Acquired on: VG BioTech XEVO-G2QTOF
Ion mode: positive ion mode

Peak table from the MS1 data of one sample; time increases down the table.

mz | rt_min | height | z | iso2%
726.201 | 2.69 | 3.0e2 | - | -
658.171 | 2.69 | 2.8e2 | - | -
322.147 | 2.69 | 2.1e2 | - | -
181.056 | 2.69 | 1.6e2 | - | -
1470.301 | 2.69 | 1.4e2 | - | -
1469.264 | 2.69 | 1.3e2 | - | -
723.182 | 2.70 | 4.6e2 | - | -
804.128 | 2.70 | 4.1e2 | - | -
171.995 | 2.70 | 2.5e2 | - | -
280.118 | 2.70 | 2.1e2 | - | -
706.148 | 2.70 | 1.8e2 | - | -
217.070 | 2.70 | 1.5e2 | - | -
741.188 | 2.70 | 1.4e2 | - | -
1061.262 | 2.70 | 1.2e2 | - | -
484.199 | 2.72 | 1.5e2 | - | -
727.213 | 2.73 | 3.7e2 | 1 | -
723.171 | 2.73 | 3.4e2 | - | -
719.145 | 2.74 | 1.5e2 | - | -
519.155 | 2.74 | 1.5e2 | - | -
761.104 | 2.74 | 1.4e2 | - | -
809.109 | 2.78 | 2.6e2 | - | -
728.181 | 2.78 | 2.1e2 | - | -
676.169 | 2.78 | 2.0e2 | - | -
1470.263 | 2.78 | 1.7e2 | - | -
692.158 | 2.79 | 4.3e2 | - | -
727.198 | 2.79 | 4.1e2 | - | -
537.165 | 2.79 | 2.3e2 | - | -
113.960 | 2.79 | 1.5e2 | - | -
658.139 | 2.81 | 3.6e2 | - | -
487.118 | 2.81 | 2.5e2 | - | -
89.504 | 2.83 | 1.6e2 | - | -
137.059 | 2.84 | 3.9e2 | - | -
519.138 | 2.84 | 2.4e2 | - | -
535.141 | 2.84 | 2.3e2 | - | -
499.141 | 2.84 | 2.2e2 | - | -
469.119 | 2.84 | 1.9e2 | - | -
749.160 | 2.84 | 1.2e2 | - | -
499.120 | 2.86 | 4.1e2 | - | -
273.057 | 2.86 | 3.6e2 | - | -
734.648 | 2.86 | 3.3e2 | - | -
689.175 | 2.86 | 3.0e2 | 1 | -
725.197 | 2.86 | 2.1e2 | - | -
169.978 | 2.86 | 1.8e2 | - | -
745.160 | 2.86 | 1.7e2 | - | -
733.635 | 2.86 | 1.4e2 | - | -
311.063 | 2.86 | 1.4e2 | - | -
313.078 | 2.86 | 1.2e2 | - | -
382.060 | 2.90 | 4.1e2 | - | -
1419.423 | 2.90 | 4.1e2 | - | -
344.116 | 2.90 | 3.7e2 | - | -
737.160 | 2.90 | 3.3e2 | - | -
1088.237 | 2.90 | 3.0e2 | - | -
339.049 | 2.90 | 2.6e2 | - | -
157.050 | 2.90 | 2.2e2 | - | -
1089.265 | 2.90 | 2.1e2 | 2 | -
448.108 | 2.90 | 1.6e2 | - | -
489.137 | 2.90 | 1.5e2 | - | -
171.149 | 2.90 | 1.5e2 | - | -
244.072 | 2.90 | 1.4e2 | - | -
177.056 | 2.92 | 3.5e2 | - | -
724.178 | 2.92 | 3.2e2 | - | -
531.124 | 2.92 | 2.9e2 | - | -
513.106 | 2.92 | 2.0e2 | - | -
151.074 | 2.92 | 1.7e2 | - | -
154.992 | 2.92 | 1.6e2 | - | -
1415.321 | 2.92 | 1.5e2 | - | -
721.151 | 2.92 | 1.5e2 | - | -
466.111 | 2.93 | 3.3e2 | - | -
169.084 | 2.93 | 2.8e2 | - | -
207.098 | 2.93 | 1.3e2 | - | -
693.157 | 2.93 | 1.3e2 | - | -
130.962 | 2.95 | 2.1e2 | - | -
484.193 | 2.95 | 2.0e2 | - | -
291.083 | 2.95 | 2.0e2 | - | -
712.212 | 2.95 | 1.6e2 | - | -
205.122 | 2.95 | 1.3e2 | - | -
393.050 | 2.96 | 2.5e2 | - | -
721.142 | 2.96 | 1.2e2 | - | -
139.039 | 2.97 | 3.4e2 | - | -
387.092 | 2.97 | 1.3e2 | - | -
706.156 | 2.97 | 1.2e2 | - | -
179.032 | 2.99 | 3.3e2 | - | -
707.156 | 2.99 | 3.3e2 | - | -
110.019 | 2.99 | 3.2e2 | - | -
449.038 | 2.99 | 2.8e2 | - | -
396.129 | 2.99 | 2.7e2 | - | -
726.228 | 2.99 | 2.4e2 | - | -
516.130 | 2.99 | 2.2e2 | - | -
313.066 | 2.99 | 2.1e2 | - | -
127.075 | 2.99 | 1.8e2 | - | -
193.069 | 2.99 | 1.5e2 | - | -
129.052 | 2.99 | 1.5e2 | - | -
335.075 | 2.99 | 1.5e2 | - | -
151.036 | 2.99 | 1.3e2 | - | -
165.093 | 2.99 | 1.3e2 | - | -
387.198 | 3.00 | 3.1e2 | - | -
577.159 | 3.00 | 2.9e2 | - | -
202.954 | 3.00 | 2.1e2 | - | -
154.988 | 3.00 | 2.1e2 | - | -
381.558 | 3.00 | 1.6e2 | - | -
130.009 | 3.00 | 1.2e2 | - | -
658.159 | 3.00 | 2.1e2 | - | -
180.104 | 3.00 | 2.1e2 | - | -
245.079 | 3.00 | 1.8e2 | - | -
660.181 | 3.03 | 3.3e2 | - | -
447.119 | 3.03 | 2.7e2 | - | -
197.081 | 3.03 | 2.2e2 | - | -
130.158 | 3.04 | 3.6e2 | - | -
711.200 | 3.04 | 1.8e2 | - | -
113.965 | 3.04 | 1.4e2 | - | -
181.125 | 3.04 | 1.3e2 | - | -
395.052 | 3.06 | 3.7e2 | - | -
763.096 | 3.06 | 2.9e2 | - | -
144.081 | 3.06 | 1.2e2 | - | -
762.122 | 3.07 | 4.0e2 | - | -
731.183 | 3.07 | 2.8e2 | - | -
551.114 | 3.07 | 1.5e2 | - | -
601.087 | 3.09 | 4.4e2 | - | -
1118.184 | 3.09 | 2.9e2 | 1 | -
377.080 | 3.09 | 2.9e2 | - | -
117.034 | 3.09 | 2.1e2 | - | -
382.067 | 3.09 | 2.0e2 | - | -
1115.219 | 3.09 | 1.7e2 | - | -
288.015 | 3.09 | 1.6e2 | - | -
338.087 | 3.09 | 1.6e2 | - | -
551.126 | 3.11 | 3.9e2 | - | -
1118.229 | 3.11 | 3.9e2 | - | -
1115.189 | 3.11 | 3.2e2 | - | -
747.160 | 3.11 | 2.2e2 | - | -
602.098 | 3.11 | 1.5e2 | - | -
1063.274 | 3.11 | 1.5e2 | - | -
1061.277 | 3.11 | 1.4e2 | - | -
171.099 | 3.11 | 1.3e2 | - | -
270.010 | 3.13 | 3.2e2 | - | -
735.139 | 3.13 | 1.9e2 | - | -
325.091 | 3.13 | 1.8e2 | - | -
111.045 | 3.13 | 1.5e2 | - | -
726.213 | 3.13 | 1.3e2 | - | -
600.080 | 3.13 | 1.2e2 | - | -
579.258 | 3.16 | 4.1e2 | - | -
693.188 | 3.16 | 3.5e2 | - | -
179.037 | 3.16 | 3.3e2 | - | -
402.179 | 3.16 | 2.6e2 | - | -
523.734 | 3.16 | 1.9e2 | - | -
378.202 | 3.16 | 1.4e2 | - | -
343.084 | 3.18 | 3.5e2 | - | -
148.059 | 3.18 | 1.6e2 | - | -
239.130 | 3.18 | 1.5e2 | - | -
325.065 | 3.19 | 3.3e2 | - | -
675.200 | 3.19 | 2.4e2 | - | -
128.951 | 3.19 | 2.2e2 | - | -
143.038 | 3.19 | 1.5e2 | - | -
202.953 | 3.19 | 1.2e2 | - | -
495.218 | 3.20 | 3.4e2 | 2 | -
394.057 | 3.20 | 2.5e2 | - | -
182.984 | 3.20 | 2.2e2 | - | -
607.159 | 3.20 | 2.0e2 | - | -
708.170 | 3.20 | 1.7e2 | - | -
620.249 | 3.20 | 1.4e2 | - | -
238.052 | 3.20 | 1.3e2 | - | -
454.014 | 3.21 | 3.2e2 | - | -
343.079 | 3.21 | 2.4e2 | - | -
443.229 | 3.21 | 2.0e2 | - | -
207.102 | 3.21 | 1.9e2 | - | -
578.252 | 3.22 | 3.0e2 | - | -
177.050 | 3.22 | 2.2e2 | - | -
110.024 | 3.22 | 1.7e2 | - | -
89.505 | 3.22 | 1.5e2 | - | -
199.990 | 3.22 | 1.2e2 | - | -
422.137 | 3.23 | 3.4e2 | - | -
498.006 | 3.23 | 1.2e2 | - | -
595.252 | 3.23 | 4.2e2 | - | -
693.216 | 3.23 | 2.6e2 | - | -
366.168 | 3.23 | 1.5e2 | - | -
322.154 | 3.23 | 1.4e2 | - | -
209.114 | 3.23 | 1.3e2 | - | -
112.017 | 3.23 | 1.3e2 | - | -
484.210 | 3.24 | 3.2e2 | - | -
200.129 | 3.24 | 1.5e2 | - | -
208.138 | 3.24 | 1.2e2 | - | -
189.128 | 3.25 | 3.1e2 | - | -
387.193 | 3.25 | 2.4e2 | - | -
675.180 | 3.25 | 2.2e2 | - | -
113.963 | 3.25 | 1.4e2 | - | -
169.083 | 3.25 | 1.3e2 | - | -
416.702 | 3.25 | 1.3e2 | - | -
210.148 | 3.26 | 4.2e2 | - | -
387.204 | 3.26 | 3.5e2 | - | -
723.171 | 3.26 | 1.6e2 | - | -
295.105 | 3.27 | 4.5e2 | - | -
127.039 | 3.27 | 2.2e2 | - | -
692.190 | 3.27 | 1.2e2 | - | -
289.068 | 3.31 | 1.9e2 | - | -
147.043 | 3.32 | 4.3e2 | - | -
165.054 | 3.32 | 3.8e2 | - | -
652.249 | 3.32 | 2.7e2 | - | -
325.135 | 3.32 | 2.1e2 | - | -
182.082 | 3.32 | 2.0e2 | - | -
193.086 | 3.32 | 1.4e2 | - | -
141.091 | 3.32 | 1.3e2 | - | -
